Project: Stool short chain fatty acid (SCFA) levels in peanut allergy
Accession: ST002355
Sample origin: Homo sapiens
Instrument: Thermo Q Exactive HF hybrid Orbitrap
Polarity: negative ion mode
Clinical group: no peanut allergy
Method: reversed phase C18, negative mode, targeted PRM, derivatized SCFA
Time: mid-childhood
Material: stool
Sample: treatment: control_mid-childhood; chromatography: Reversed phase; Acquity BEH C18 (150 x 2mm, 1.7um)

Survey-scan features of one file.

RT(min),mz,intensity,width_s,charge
7.04,151.0394,6.4e3,23,-
7.04,411.8557,5.1e3,7,-
7.05,335.1005,1.2e4,3,-
7.05,283.9298,5.7e3,4,-
7.05,247.9241,2.3e4,67,-
7.06,199.8994,1.3e4,2,-
7.06,248.9003,1.8e4,66,-
7.06,207.9841,6.7e3,8,-
7.06,243.0107,6.5e3,8,-
7.06,180.9308,5.7e3,1,-
7.07,174.9962,2.3e4,6,-
7.07,235.9899,1.4e4,6,-
7.07,181.0158,1.1e4,8,-
7.07,168.9054,6.7e3,6,-
7.07,344.9798,6.4e3,50,-
7.07,348.8599,6.3e3,23,-
7.07,249.9195,8.8e3,45,-
7.07,296.0894,7.5e3,4,-
7.08,319.0803,3.4e4,3,-
7.08,215.0098,2.4e4,2,-
7.08,324.8829,8.8e3,13,-
7.08,222.8860,6.2e3,10,-
7.08,231.9557,5.4e3,12,-
7.08,277.8772,1.2e4,65,-
7.09,392.8705,7.2e3,10,-
7.09,442.1492,1.9e4,3,-
7.09,199.8987,8.9e3,6,-
7.09,492.8068,5.5e3,7,-
7.09,256.9376,5.4e3,8,-
7.10,252.9971,1.4e4,65,-
7.10,280.9390,6.8e3,11,-
7.10,220.9129,5.9e3,14,-
7.10,237.9078,5.7e3,6,-
7.11,235.8617,1.4e4,4,-
7.11,287.0451,1.1e4,3,-
7.11,180.8131,7.8e3,6,-
7.11,241.0392,6.5e3,2,-
7.12,228.9637,6.8e3,44,-
7.12,293.1263,5.9e3,2,-
7.12,415.8676,6.7e3,19,-
7.12,169.0865,6.1e3,9,-
7.13,184.9184,1.6e4,21,-
7.13,400.9102,7.7e3,44,-
7.13,172.9821,8.0e3,14,-
7.13,489.8307,7.0e3,19,-
7.13,295.9059,6.0e3,20,-
7.14,181.0164,1.1e4,4,-
7.14,363.8896,5.7e3,3,-
7.15,174.9975,2.2e4,4,-
7.15,227.0927,1.7e4,24,-
7.15,235.9915,1.4e4,4,-
7.15,243.0120,6.4e3,4,-
7.15,354.8966,6.1e3,17,-
7.15,300.9326,5.6e3,19,-
7.15,162.9819,5.4e3,3,-
7.16,250.1453,1.4e4,64,-
7.16,190.8881,7.4e3,39,-
7.16,362.1481,6.6e3,2,-
7.16,166.0137,6.3e3,6,-
7.16,167.0708,5.8e3,13,-
7.16,355.8940,5.5e3,12,-
7.16,232.7642,5.1e3,4,-
7.17,235.8620,1.4e4,7,-
7.17,263.8899,6.3e3,12,-
7.17,160.8921,5.7e3,16,-
7.17,199.8992,9.7e3,5,-
7.17,152.9248,7.5e3,19,-
7.17,351.1318,6.9e3,3,-
7.17,168.9056,6.8e3,16,-
7.18,402.8997,5.2e3,17,-
7.18,193.9319,5.2e3,16,-
7.18,196.9467,9.3e3,17,-
7.18,183.9128,6.3e3,10,-
7.18,377.8583,5.8e3,5,-
7.18,324.9089,5.2e3,9,-
7.19,166.9262,3.3e4,25,-
7.19,162.8928,9.0e3,64,-
7.19,154.9276,7.3e3,21,-
7.19,339.9116,8.3e3,14,-
7.19,222.9837,8.2e3,55,-
7.20,215.0099,2.4e4,1,-
7.20,224.9135,8.8e3,30,-
7.20,398.8875,6.3e3,19,-
7.20,363.8896,5.2e3,3,-
7.20,174.9146,2.3e4,7,-
7.20,180.0410,2.0e4,3,-
7.20,199.8992,9.5e3,2,-
7.20,426.0680,8.4e3,4,-
7.20,401.0458,5.7e3,2,-
7.21,471.0481,2.0e4,3,-
7.21,342.0872,1.8e4,3,-
7.21,486.0127,9.7e3,3,-
7.21,445.0544,8.5e3,3,-
7.21,388.0990,1.5e4,3,-
7.21,399.0486,1.4e4,3,-
7.21,269.9067,9.4e3,26,-
7.21,180.9122,6.5e3,11,-
7.21,256.9376,5.2e3,7,-
7.21,380.9237,5.1e3,8,-
7.21,292.9873,1.3e4,65,-
